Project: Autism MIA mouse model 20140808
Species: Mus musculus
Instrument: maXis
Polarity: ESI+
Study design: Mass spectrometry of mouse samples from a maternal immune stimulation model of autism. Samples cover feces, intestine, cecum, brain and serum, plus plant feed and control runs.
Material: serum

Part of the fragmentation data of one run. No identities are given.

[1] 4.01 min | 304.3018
(152.946 | 1380)
(182.982 | 1305)
(209.871 | 2610)
(210.870 | 2558)
(225.891 | 1662)
(227.885 | 2558)
(227.911 | 1355)
(237.881 | 3095)
(238.882 | 1279)
(239.884 | 1305)
(245.894 | 3376)
(255.887 | 1714)
(261.917 | 2378)
(263.904 | 9999)
(264.903 | 3095)
(265.902 | 1534)
(268.057 | 1329)
(269.916 | 1739)
(281.917 | 3554)
(282.949 | 1254)
(286.925 | 1739)
(304.301 | 2788)

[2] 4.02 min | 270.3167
(89.910 | 2583)
(134.943 | 3376)
(155.039 | 3244)
(158.189 | 9999)
(159.188 | 2915)
(174.990 | 2915)
(183.979 | 2780)
(185.032 | 2649)
(201.925 | 3576)
(215.929 | 2915)
(239.026 | 2649)
(241.152 | 3047)
(246.901 | 3310)
(248.096 | 3708)
(249.128 | 3112)
(251.973 | 2846)
(253.212 | 2780)
(253.962 | 3047)
(258.904 | 4238)
(260.153 | 3244)
(268.192 | 5629)
(270.314 | 9999)

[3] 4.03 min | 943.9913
(315.149 | 4057)
(340.941 | 435)
(496.532 | 1449)
(509.209 | 4709)
(518.571 | 2391)
(547.169 | 1811)
(650.717 | 3623)
(678.204 | 2319)
(860.602 | 2898)
(882.822 | 1957)
(920.345 | 2174)
(925.619 | 1883)
(941.214 | 1811)
(943.997 | 9999)

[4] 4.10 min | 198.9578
(106.998 | 6476)
(112.013 | 7496)
(118.067 | 6248)
(134.938 | 4771)
(139.993 | 5568)
(150.968 | 5679)
(153.991 | 5339)
(155.029 | 7045)
(156.968 | 5568)
(157.006 | 5114)
(160.992 | 6591)
(161.010 | 4656)
(169.043 | 6133)
(173.930 | 6591)
(174.973 | 9999)
(175.015 | 5114)
(175.955 | 5679)
(176.967 | 5908)
(177.007 | 6022)
(178.951 | 5000)
(180.954 | 5568)
(182.937 | 5339)

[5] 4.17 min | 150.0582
(102.054 | 3608)
(104.053 | 6088)
(115.006 | 2707)
(119.028 | 4736)
(126.119 | 3459)
(133.032 | 9999)
(133.922 | 2481)
(134.032 | 4812)

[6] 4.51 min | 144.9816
(98.955 | 3899)
(98.986 | 2956)
(106.005 | 7104)
(106.961 | 3396)
(111.020 | 3271)
(111.034 | 3647)
(112.998 | 3271)
(115.013 | 2766)
(115.967 | 9999)
(116.034 | 2766)
(116.933 | 4087)
(119.005 | 3208)
(124.011 | 3584)
(124.974 | 4401)
(125.027 | 2766)
(126.047 | 2893)
(126.973 | 3208)
(131.996 | 3711)
(133.980 | 3144)
(134.944 | 3144)
(135.033 | 3332)
(142.989 | 4277)

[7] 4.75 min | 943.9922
(100.999 | 3816)
(203.051 | 3281)
(569.781 | 3589)
(604.761 | 1450)
(620.763 | 2213)
(629.349 | 3130)
(643.116 | 2976)
(684.719 | 2367)
(695.768 | 2290)
(773.833 | 3205)
(776.202 | 3281)
(785.676 | 2749)
(808.646 | 4426)
(820.208 | 2824)
(820.858 | 2976)
(828.137 | 2671)
(837.704 | 2595)
(858.615 | 1145)
(880.072 | 3589)
(916.610 | 1908)
(925.596 | 2290)
(943.990 | 9999)

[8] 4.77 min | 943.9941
(107.967 | 1904)
(372.346 | 408)
(399.288 | 2654)
(481.757 | 1020)
(637.039 | 408)
(672.711 | 1700)
(725.911 | 884)
(736.752 | 1904)
(739.907 | 2041)
(749.740 | 1700)
(751.745 | 1565)
(759.430 | 4626)
(788.633 | 612)
(790.695 | 2722)
(793.236 | 3061)
(805.847 | 2517)
(823.771 | 1428)
(871.152 | 1088)
(881.630 | 2041)
(898.639 | 2109)
(902.643 | 2041)
(943.984 | 9999)

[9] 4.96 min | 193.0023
(110.969 | 4299)
(118.983 | 3947)
(121.955 | 4299)
(125.038 | 5000)
(128.989 | 4384)
(130.977 | 4824)
(147.029 | 4035)
(151.015 | 4472)
(152.949 | 3947)
(157.003 | 5263)
(157.046 | 4736)
(158.998 | 4824)
(160.002 | 4211)
(160.028 | 5615)
(164.029 | 4123)
(164.999 | 5087)
(166.997 | 4299)
(167.017 | 6401)
(171.120 | 4035)
(172.990 | 5175)
(174.993 | 9999)
(182.957 | 4035)

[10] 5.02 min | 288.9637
(119.026 | 4726)
(133.015 | 4726)
(160.987 | 4819)
(174.981 | 4909)
(183.946 | 4362)
(189.988 | 4455)
(191.055 | 4545)
(192.979 | 4545)
(198.926 | 9999)
(198.961 | 4362)
(203.049 | 4455)
(215.987 | 4545)
(222.945 | 5361)
(225.046 | 5361)
(234.949 | 9818)
(234.985 | 4726)
(235.955 | 5361)
(236.949 | 4362)
(241.010 | 4819)
(256.008 | 4636)
(260.966 | 5092)
(262.983 | 4545)

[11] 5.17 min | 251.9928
(133.009 | 4087)
(135.030 | 6923)
(141.006 | 2403)
(158.980 | 2500)
(162.033 | 2788)
(162.976 | 3413)
(171.042 | 2932)
(186.972 | 2500)
(187.017 | 3076)
(191.021 | 5722)
(192.971 | 2452)
(197.025 | 2739)
(198.930 | 3557)
(201.002 | 2595)
(205.028 | 4182)
(205.082 | 3220)
(206.029 | 2885)
(210.988 | 3845)
(216.943 | 7646)
(217.009 | 2644)
(231.006 | 2549)
(234.953 | 9999)

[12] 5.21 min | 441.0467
(140.143 | 2734)
(203.049 | 2878)
(208.973 | 3740)
(217.070 | 4531)
(218.958 | 2661)
(237.881 | 4245)
(247.042 | 3740)
(249.018 | 2805)
(249.929 | 3237)
(260.979 | 2949)
(272.993 | 2734)
(280.022 | 3452)
(300.943 | 2734)
(322.945 | 2878)
(334.987 | 3884)
(347.018 | 4389)
(348.993 | 3022)
(353.018 | 9999)
(354.037 | 3093)
(354.969 | 3093)
(395.182 | 3093)
(438.976 | 3093)

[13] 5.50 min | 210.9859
(99.012 | 4331)
(100.991 | 5039)
(125.965 | 4094)
(127.984 | 4253)
(135.001 | 4016)
(139.037 | 4253)
(145.990 | 4409)
(146.995 | 5512)
(149.013 | 4253)
(153.994 | 4960)
(156.005 | 7558)
(162.036 | 5117)
(165.008 | 9999)
(167.023 | 5356)
(169.015 | 4487)
(169.044 | 4960)
(173.003 | 4253)
(173.038 | 4331)
(178.012 | 4882)
(185.025 | 4409)
(187.043 | 4331)
(191.056 | 4487)

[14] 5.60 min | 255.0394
(112.987 | 3117)
(120.958 | 3117)
(123.076 | 3235)
(126.064 | 2646)
(128.996 | 2529)
(146.989 | 3176)
(152.013 | 2824)
(165.907 | 3176)
(168.924 | 2529)
(173.051 | 2763)
(183.012 | 3352)
(184.973 | 2588)
(191.023 | 3176)
(194.024 | 5585)
(198.910 | 2824)
(198.933 | 5585)
(216.946 | 4353)
(220.975 | 3000)
(234.949 | 9999)
(236.937 | 4646)
(238.298 | 2763)
(252.966 | 3235)

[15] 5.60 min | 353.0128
(109.032 | 4397)
(135.006 | 9999)
(173.025 | 5034)
(173.051 | 4113)
(191.021 | 3049)
(205.031 | 2837)
(210.936 | 2695)
(217.073 | 3049)
(242.903 | 2837)
(243.030 | 3191)
(250.955 | 3049)
(255.053 | 4255)
(262.974 | 3545)
(263.036 | 2978)
(265.021 | 4821)
(265.813 | 2837)
(278.956 | 5317)
(292.048 | 2695)
(302.017 | 3191)
(310.882 | 3191)
(310.984 | 3191)
(334.916 | 3403)

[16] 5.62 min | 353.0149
(136.940 | 3000)
(168.979 | 3000)
(175.000 | 3466)
(183.139 | 3066)
(186.994 | 2932)
(191.970 | 3000)
(193.001 | 3000)
(205.992 | 3200)
(215.013 | 3601)
(219.017 | 5200)
(221.179 | 3532)
(237.023 | 5331)
(261.037 | 3867)
(261.963 | 3867)
(262.973 | 3667)
(268.987 | 3066)
(270.012 | 3000)
(277.049 | 3000)
(286.011 | 3000)
(303.879 | 3667)
(351.036 | 3132)
(353.011 | 9999)

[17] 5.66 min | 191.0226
(54.036 | 2973)
(70.884 | 3242)
(74.029 | 4323)
(96.068 | 2905)
(100.967 | 3176)
(100.995 | 3784)
(101.017 | 3647)
(102.026 | 3039)
(103.024 | 3108)
(103.051 | 3039)
(110.974 | 8515)
(121.037 | 3784)
(128.985 | 9999)
(133.015 | 3715)
(133.145 | 2837)
(141.026 | 4189)
(144.953 | 3379)
(146.031 | 3176)
(155.036 | 3513)
(157.013 | 3513)
(169.041 | 3310)
(179.969 | 2905)

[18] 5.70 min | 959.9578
(180.848 | 469)
(680.910 | 2578)
(708.482 | 1016)
(714.953 | 1875)
(747.890 | 469)
(767.192 | 2656)
(771.019 | 2578)
(805.824 | 4140)
(848.031 | 937)
(860.433 | 1250)
(869.914 | 937)
(870.571 | 1562)
(957.973 | 2656)
(958.102 | 1719)
(959.966 | 9999)

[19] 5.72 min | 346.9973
(110.990 | 3147)
(167.995 | 3986)
(195.993 | 3286)
(201.792 | 4055)
(202.975 | 3008)
(212.996 | 3357)
(219.013 | 3776)
(237.028 | 5385)
(251.014 | 4126)
(256.977 | 3357)
(265.975 | 3916)
(266.014 | 3147)
(267.989 | 3427)
(269.975 | 4055)
(277.012 | 3916)
(283.972 | 4055)
(284.002 | 3008)
(298.673 | 3706)
(305.968 | 3986)
(307.944 | 3286)
(317.972 | 4336)
(346.993 | 9999)

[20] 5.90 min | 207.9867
(112.998 | 5131)
(115.976 | 4174)
(116.002 | 4782)
(121.993 | 4609)
(125.031 | 5043)
(131.000 | 4521)
(131.998 | 4260)
(133.991 | 4782)
(134.945 | 5219)
(138.009 | 8173)
(138.960 | 7392)
(139.986 | 4870)
(142.987 | 5478)
(146.990 | 4087)
(147.010 | 4087)
(160.985 | 4174)
(165.986 | 4782)
(169.983 | 4260)
(179.005 | 4870)
(183.015 | 4609)
(184.970 | 9999)
(189.005 | 4433)

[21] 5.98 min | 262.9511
(100.992 | 4067)
(130.047 | 9999)
(134.987 | 4831)
(136.981 | 4746)
(148.962 | 4660)
(156.929 | 4492)
(167.977 | 4660)
(169.033 | 9408)
(170.035 | 4152)
(170.956 | 4067)
(187.010 | 4660)
(188.964 | 5000)
(197.975 | 4321)
(205.000 | 4492)
(206.989 | 4238)
(211.953 | 4321)
(221.182 | 4575)
(236.966 | 4321)
(242.983 | 4660)
(261.019 | 4152)
(261.056 | 6186)
(261.142 | 4152)

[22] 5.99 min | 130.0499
(100.998 | 3901)
(110.977 | 4714)
(116.931 | 8778)
(118.926 | 2763)
(123.031 | 3820)
(127.012 | 4472)
(130.052 | 9999)

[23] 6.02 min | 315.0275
(141.037 | 4172)
(143.030 | 3669)
(169.034 | 4963)
(207.009 | 3957)
(219.939 | 3525)
(224.990 | 4963)
(228.971 | 3669)
(229.004 | 3669)
(246.980 | 3957)
(252.000 | 3381)
(258.901 | 7050)
(262.951 | 3884)
(267.962 | 3669)
(276.909 | 8490)
(276.959 | 4028)
(279.906 | 3452)
(285.943 | 4531)
(290.002 | 3452)
(294.919 | 9999)
(295.924 | 3884)
(296.910 | 4245)
(298.007 | 4028)

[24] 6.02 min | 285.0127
(118.926 | 3315)
(140.007 | 5087)
(163.977 | 3486)
(169.036 | 5429)
(170.036 | 3942)
(176.080 | 3315)
(198.986 | 3200)
(206.017 | 5029)
(207.025 | 3486)
(215.006 | 3200)
(224.992 | 5141)
(226.017 | 3486)
(228.051 | 3999)
(239.958 | 3200)
(243.003 | 9999)
(247.039 | 3486)
(253.101 | 3142)
(256.944 | 4855)
(262.007 | 3601)
(267.009 | 5141)
(278.129 | 4570)
(285.013 | 3086)

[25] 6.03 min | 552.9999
(169.032 | 8612)
(199.840 | 4443)
(238.974 | 5185)
(270.064 | 5371)
(296.872 | 4167)
(350.968 | 5463)
(359.396 | 6020)
(366.958 | 9813)
(367.956 | 4353)
(393.021 | 4628)
(413.853 | 4353)
(420.975 | 4260)
(438.998 | 6113)
(443.369 | 5185)
(455.819 | 4628)
(457.012 | 6205)
(458.024 | 5649)
(465.254 | 5371)
(475.002 | 5000)
(475.034 | 4721)
(479.363 | 5649)
(516.978 | 9999)

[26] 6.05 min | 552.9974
(169.034 | 7538)
(261.020 | 4602)
(338.333 | 3730)
(350.983 | 3967)
(355.153 | 3889)
(361.031 | 3730)
(366.963 | 9999)
(377.463 | 4206)
(380.056 | 4682)
(385.965 | 4206)
(392.030 | 5078)
(402.975 | 3730)
(406.985 | 4602)
(432.910 | 4126)
(457.007 | 5795)
(459.001 | 3808)
(475.657 | 4284)
(477.950 | 3730)
(531.218 | 3730)
(534.994 | 6191)
(536.004 | 6664)
(552.994 | 6982)

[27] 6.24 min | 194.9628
(74.935 | 4399)
(100.955 | 3921)
(103.992 | 3999)
(116.932 | 3840)
(120.061 | 4799)
(132.958 | 7758)
(134.941 | 9999)
(134.971 | 4480)
(136.972 | 6557)
(150.002 | 4160)
(155.971 | 5839)
(156.975 | 5278)
(157.947 | 3840)
(160.994 | 6401)
(168.001 | 4719)
(169.033 | 6557)
(169.996 | 4641)
(170.998 | 3999)
(173.012 | 3921)
(177.905 | 4079)
(179.982 | 5039)
(188.015 | 4560)

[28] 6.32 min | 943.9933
(401.719 | 1452)
(462.492 | 335)
(566.529 | 335)
(685.713 | 2514)
(703.447 | 1117)
(767.280 | 2346)
(800.223 | 2290)
(807.727 | 2961)
(823.640 | 1340)
(835.581 | 2458)
(855.104 | 615)
(869.814 | 2458)
(885.685 | 1452)
(891.037 | 2066)
(900.171 | 2849)
(908.758 | 1452)
(928.072 | 2012)
(929.884 | 1564)
(943.999 | 9999)

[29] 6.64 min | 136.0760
(51.073 | 1507)
(76.101 | 1691)
(91.047 | 1728)
(94.021 | 1250)
(97.933 | 1985)
(97.958 | 2942)
(99.952 | 2096)
(100.953 | 1544)
(106.964 | 2756)
(107.054 | 1985)
(107.967 | 1728)
(108.025 | 1507)
(115.968 | 5258)
(116.931 | 2500)
(117.931 | 1507)
(117.958 | 1507)
(120.937 | 1544)
(124.976 | 3859)
(125.000 | 1617)
(133.980 | 9999)
(136.078 | 698)

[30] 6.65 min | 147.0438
(88.952 | 1898)
(91.949 | 1051)
(97.958 | 2203)
(106.962 | 5898)
(106.998 | 983)
(107.962 | 1999)
(110.971 | 1526)
(115.970 | 2237)
(116.933 | 1457)
(120.018 | 1694)
(120.947 | 1661)
(121.971 | 2678)
(124.008 | 1526)
(124.974 | 9999)
(126.975 | 1457)
(130.014 | 1288)
(133.980 | 3662)
(134.944 | 1254)
(134.983 | 1593)
(135.857 | 1152)
(141.993 | 1492)
(142.985 | 1797)

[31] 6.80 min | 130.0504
(72.088 | 4545)
(72.100 | 1817)
(87.951 | 4772)
(109.003 | 6249)
(110.973 | 6362)
(113.093 | 5795)
(116.931 | 5683)
(125.987 | 5566)
(130.050 | 9999)

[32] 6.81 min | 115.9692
(70.725 | 5136)
(100.109 | 9999)

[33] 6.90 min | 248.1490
(155.029 | 3254)
(162.941 | 3413)
(166.014 | 4284)
(172.962 | 4523)
(173.006 | 4365)
(174.892 | 3332)
(180.974 | 4443)
(183.931 | 3730)
(191.912 | 3095)
(194.914 | 3491)
(198.961 | 3650)
(202.047 | 3015)
(204.971 | 4602)
(209.949 | 4284)
(212.976 | 4047)
(214.925 | 5161)
(217.930 | 3730)
(218.987 | 4602)
(224.957 | 2937)
(227.937 | 3254)
(231.826 | 3332)
(236.954 | 9999)

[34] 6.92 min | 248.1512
(57.937 | 3742)
(110.978 | 4150)
(118.939 | 2993)
(126.969 | 2993)
(135.006 | 3061)
(144.105 | 3061)
(145.946 | 3130)
(158.920 | 2993)
(166.950 | 3401)
(170.964 | 4284)
(172.962 | 2993)
(186.993 | 3198)
(191.939 | 3061)
(194.895 | 3198)
(202.981 | 3742)
(203.970 | 3332)
(208.936 | 2788)
(211.901 | 4218)
(212.988 | 3130)
(229.145 | 3264)
(240.939 | 4150)
(248.149 | 9999)

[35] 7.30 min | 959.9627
(286.000 | 791)
(619.421 | 1102)
(628.750 | 1780)
(699.692 | 734)
(747.417 | 734)
(763.331 | 706)
(773.761 | 763)
(779.152 | 1130)
(781.479 | 678)
(791.786 | 876)
(835.656 | 1158)
(838.233 | 621)
(844.318 | 1158)
(846.833 | 565)
(862.143 | 1017)
(875.201 | 1299)
(884.691 | 706)
(888.196 | 1130)
(928.248 | 932)
(946.652 | 593)
(957.967 | 649)
(959.965 | 9999)

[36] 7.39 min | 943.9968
(134.999 | 3845)
(420.205 | 1025)
(538.203 | 6240)
(780.330 | 3418)
(822.734 | 2649)
(834.169 | 2734)
(836.928 | 2221)
(842.177 | 3076)
(911.489 | 2563)
(943.993 | 9999)

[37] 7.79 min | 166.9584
(84.961 | 3479)
(97.955 | 4348)
(98.979 | 4087)
(99.948 | 4694)
(119.055 | 4348)
(121.002 | 3564)
(121.092 | 3740)
(122.065 | 3913)
(124.974 | 4348)
(125.987 | 4174)
(132.021 | 5825)
(133.977 | 9999)
(134.028 | 4087)
(142.980 | 4174)
(143.985 | 4348)
(144.982 | 3479)
(145.977 | 4870)
(146.995 | 5390)
(147.020 | 3391)
(154.975 | 4609)
(156.088 | 3479)
(156.971 | 4521)

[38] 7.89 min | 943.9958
(136.029 | 2568)
(562.826 | 1487)
(652.215 | 1351)
(682.962 | 1824)
(685.912 | 2230)
(703.748 | 2433)
(739.448 | 1824)
(742.013 | 2973)
(748.788 | 2568)
(756.655 | 1554)
(786.217 | 3715)
(790.651 | 2905)
(790.779 | 1487)
(798.138 | 2433)
(810.686 | 2162)
(826.045 | 1824)
(827.268 | 2771)
(830.738 | 2027)
(834.777 | 2433)
(908.669 | 743)
(934.560 | 2230)
(943.992 | 9999)

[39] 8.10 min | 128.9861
(114.412 | 4716)
(116.933 | 9999)

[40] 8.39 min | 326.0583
(132.101 | 8684)
(139.110 | 7703)
(168.927 | 8028)
(177.068 | 7210)
(182.083 | 7373)
(196.952 | 7703)
(209.002 | 8846)
(209.984 | 7210)
(211.754 | 9176)
(212.034 | 9176)
(214.954 | 6880)
(220.765 | 9339)
(246.006 | 9999)
(248.962 | 8028)
(266.942 | 8684)
(267.274 | 6880)
(272.881 | 8358)
(275.918 | 8358)
(280.902 | 8028)
(294.923 | 7373)
(298.025 | 8028)
(304.940 | 7047)

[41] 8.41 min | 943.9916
(73.904 | 1886)
(176.072 | 1492)
(177.015 | 1842)
(226.038 | 1228)
(267.050 | 1578)
(275.040 | 1578)
(489.874 | 1140)
(664.880 | 1622)
(689.886 | 1578)
(714.694 | 1184)
(726.383 | 2018)
(766.362 | 2236)
(798.779 | 1754)
(813.730 | 2149)
(826.771 | 2149)
(830.852 | 1754)
(859.950 | 1666)
(886.728 | 1009)
(927.776 | 1404)
(938.875 | 1404)
(942.149 | 1535)
(943.995 | 9999)

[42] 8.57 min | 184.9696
(86.926 | 2253)
(88.951 | 2676)
(97.959 | 5541)
(106.959 | 3803)
(107.967 | 2488)
(115.966 | 2722)
(121.059 | 2441)
(124.973 | 6899)
(133.981 | 9999)
(137.077 | 2583)
(138.006 | 3755)
(142.985 | 3239)
(143.982 | 2488)
(147.012 | 2488)
(156.021 | 2629)
(156.976 | 3381)
(163.965 | 2771)
(166.058 | 3427)
(169.136 | 2347)
(172.962 | 2488)
(174.986 | 4038)
(184.971 | 2771)

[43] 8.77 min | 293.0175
(98.974 | 3889)
(101.070 | 4443)
(142.996 | 3403)
(144.961 | 3542)
(156.978 | 9999)
(158.933 | 3403)
(174.988 | 3403)
(177.012 | 3403)
(183.990 | 3610)
(186.920 | 3332)
(190.990 | 3264)
(202.958 | 3403)
(205.051 | 3610)
(210.924 | 4235)
(211.962 | 3264)
(241.950 | 3889)
(242.949 | 3818)
(242.986 | 3471)
(247.038 | 5624)
(254.965 | 3610)
(276.913 | 3818)
(290.988 | 3403)

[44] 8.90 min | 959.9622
(258.121 | 5604)
(274.935 | 5150)
(641.835 | 9999)
(685.906 | 909)
(688.815 | 8029)
(735.942 | 909)
(755.834 | 3333)
(766.344 | 5000)
(796.863 | 8182)
(798.789 | 7728)
(801.371 | 5757)
(835.317 | 9999)
(841.010 | 3333)
(863.480 | 909)
(863.813 | 3938)
(943.772 | 2273)
(957.973 | 6365)

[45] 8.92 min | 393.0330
(156.982 | 8158)
(157.989 | 3486)
(162.999 | 3881)
(174.993 | 7104)
(175.908 | 3093)
(190.968 | 4079)
(195.946 | 3750)
(200.963 | 3816)
(225.007 | 3684)
(258.982 | 3156)
(275.004 | 9999)
(276.275 | 4406)
(276.996 | 4604)
(278.995 | 3156)
(293.011 | 8090)
(294.914 | 3486)
(295.986 | 4013)
(299.995 | 3750)
(305.020 | 3684)
(309.915 | 3156)
(331.119 | 3750)
(365.924 | 4343)

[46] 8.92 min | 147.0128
(97.956 | 4685)
(98.955 | 4233)
(99.954 | 3064)
(103.953 | 3964)
(107.058 | 4055)
(110.973 | 3064)
(112.010 | 4504)
(116.974 | 3603)
(119.993 | 4685)
(120.046 | 4594)
(120.941 | 2612)
(124.019 | 5405)
(124.975 | 9999)
(126.022 | 4685)
(129.000 | 4594)
(133.961 | 5136)
(134.945 | 4685)
(135.993 | 5136)
(138.971 | 3513)
(142.984 | 8559)
(143.006 | 3423)
(147.014 | 5224)

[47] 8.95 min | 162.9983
(100.991 | 2353)
(105.012 | 3896)
(106.961 | 4191)
(110.971 | 2500)
(118.028 | 3235)
(118.935 | 2793)
(124.976 | 3603)
(124.991 | 2868)
(127.974 | 3603)
(130.045 | 3603)
(133.981 | 9999)
(134.939 | 3750)
(134.976 | 3161)
(136.940 | 1985)
(137.002 | 4043)
(139.021 | 2793)
(143.006 | 4484)
(147.051 | 2719)
(150.969 | 3969)
(156.011 | 1323)
(161.000 | 2573)

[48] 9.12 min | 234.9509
(113.028 | 3264)
(116.109 | 3403)
(122.966 | 2986)
(128.998 | 3264)
(133.022 | 4028)
(134.893 | 3264)
(147.013 | 3889)
(157.019 | 3681)
(169.999 | 3750)
(174.991 | 3957)
(181.914 | 3056)
(181.984 | 3818)
(183.998 | 5761)
(189.021 | 3403)
(198.937 | 2986)
(202.922 | 3818)
(207.983 | 5624)
(208.980 | 3750)
(211.115 | 3471)
(216.945 | 5346)
(217.945 | 3681)
(234.954 | 9999)

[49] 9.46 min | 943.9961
(338.204 | 1813)
(627.180 | 2106)
(655.733 | 2983)
(707.656 | 818)
(713.163 | 351)
(783.615 | 1871)
(801.658 | 2690)
(835.650 | 2106)
(842.603 | 1521)
(848.576 | 1695)
(852.600 | 585)
(852.641 | 2925)
(860.591 | 2164)
(872.626 | 3274)
(872.679 | 2221)
(875.665 | 2047)
(898.966 | 1462)
(909.574 | 1695)
(912.034 | 1286)
(918.067 | 643)
(928.435 | 818)
(943.993 | 9999)

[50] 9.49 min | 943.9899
(203.763 | 408)
(218.908 | 4421)
(427.302 | 408)
(646.025 | 408)
(677.196 | 408)
(697.732 | 1293)
(743.222 | 2788)
(745.006 | 1496)
(815.609 | 2176)
(828.671 | 816)
(844.198 | 2993)
(851.133 | 2380)
(871.148 | 884)
(897.579 | 3945)
(926.602 | 1224)
(930.207 | 1700)
(944.003 | 9999)

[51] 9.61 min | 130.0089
(110.976 | 4499)
(116.935 | 5248)
(118.922 | 9999)

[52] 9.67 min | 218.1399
(128.991 | 1423)
(134.938 | 1610)
(137.946 | 1686)
(138.976 | 1535)
(152.951 | 1423)
(159.064 | 2434)
(174.989 | 1610)
(175.050 | 1648)
(176.991 | 1498)
(182.942 | 2135)
(187.916 | 1985)
(191.945 | 1648)
(193.013 | 1498)
(194.912 | 1610)
(196.938 | 1648)
(198.933 | 1835)
(200.921 | 1498)
(202.955 | 1573)
(204.914 | 1910)
(205.940 | 2247)
(216.011 | 1648)
(218.142 | 9999)

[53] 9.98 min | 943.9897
(163.861 | 1206)
(565.769 | 1809)
(698.625 | 1557)
(710.750 | 1156)
(733.787 | 854)
(752.728 | 2512)
(754.693 | 1256)
(793.724 | 1005)
(805.136 | 1759)
(808.124 | 2210)
(808.695 | 954)
(825.577 | 1709)
(828.338 | 1658)
(843.614 | 2815)
(846.140 | 2412)
(861.817 | 1105)
(890.071 | 1959)
(900.632 | 1859)
(906.705 | 704)
(908.634 | 1356)
(910.247 | 1105)
(943.982 | 9999)

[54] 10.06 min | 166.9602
(46.004 | 6406)
(104.112 | 7968)
(106.142 | 8749)
(110.010 | 7499)
(111.103 | 7655)
(115.965 | 6249)
(116.935 | 6562)
(125.987 | 6093)
(133.984 | 9843)
(134.938 | 5937)
(134.977 | 7343)
(135.973 | 8124)
(137.037 | 8749)
(138.014 | 9530)
(142.984 | 8280)
(143.997 | 7655)
(144.936 | 6406)
(144.987 | 9999)
(152.959 | 8593)
(160.859 | 8593)
(160.947 | 5000)
(165.016 | 7187)

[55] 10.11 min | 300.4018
(142.995 | 4538)
(170.923 | 3950)
(193.220 | 3530)
(194.912 | 5126)
(211.994 | 4621)
(219.038 | 3864)
(224.022 | 3696)
(230.928 | 4621)
(232.927 | 3950)
(243.898 | 4370)
(255.938 | 5043)
(256.909 | 4453)
(259.901 | 4790)
(260.902 | 3864)
(260.957 | 3613)
(264.903 | 3530)
(269.915 | 9999)
(274.929 | 4370)
(277.082 | 4538)
(280.905 | 3864)
(290.891 | 3864)
(291.922 | 3781)

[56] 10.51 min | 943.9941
(264.900 | 258)
(530.440 | 644)
(674.962 | 901)
(736.180 | 2705)
(761.114 | 944)
(828.596 | 1373)
(834.209 | 773)
(834.697 | 2060)
(834.944 | 2446)
(853.670 | 2189)
(859.227 | 601)
(861.105 | 729)
(864.879 | 558)
(871.071 | 987)
(874.854 | 644)
(880.634 | 1545)
(884.769 | 258)
(894.109 | 1288)
(931.019 | 1244)
(942.430 | 558)
(943.998 | 9999)

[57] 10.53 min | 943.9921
(320.912 | 2842)
(625.559 | 2500)
(704.012 | 2159)
(729.667 | 2671)
(741.342 | 2614)
(751.615 | 2842)
(772.479 | 1136)
(786.686 | 1704)
(794.245 | 4204)
(821.206 | 2614)
(847.748 | 1477)
(848.565 | 1704)
(855.146 | 2442)
(858.586 | 909)
(858.645 | 1648)
(866.359 | 3181)
(889.560 | 2386)
(913.700 | 1932)
(937.060 | 1363)
(943.989 | 9999)

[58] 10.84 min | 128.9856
(116.931 | 9999)
(118.911 | 3110)

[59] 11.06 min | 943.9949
(276.169 | 2542)
(442.504 | 9999)
(451.378 | 5421)
(590.765 | 1017)
(663.742 | 3558)
(722.620 | 6606)
(753.835 | 4912)
(777.832 | 8136)
(790.997 | 4912)
(793.645 | 9148)
(793.684 | 2371)
(796.735 | 8811)
(804.696 | 2542)
(816.648 | 6606)
(819.514 | 9654)
(819.583 | 3219)
(831.655 | 5253)
(834.243 | 7285)
(850.141 | 6100)
(862.629 | 6947)
(904.610 | 3727)
(933.308 | 4405)

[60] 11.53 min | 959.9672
(84.976 | 192)
(274.925 | 895)
(282.875 | 192)
(604.434 | 767)
(665.737 | 543)
(817.097 | 1054)
(844.140 | 447)
(850.576 | 1054)
(859.618 | 639)
(869.593 | 1150)
(872.004 | 1150)
(922.079 | 799)
(928.624 | 1182)
(946.158 | 383)
(949.659 | 991)
(959.967 | 9999)
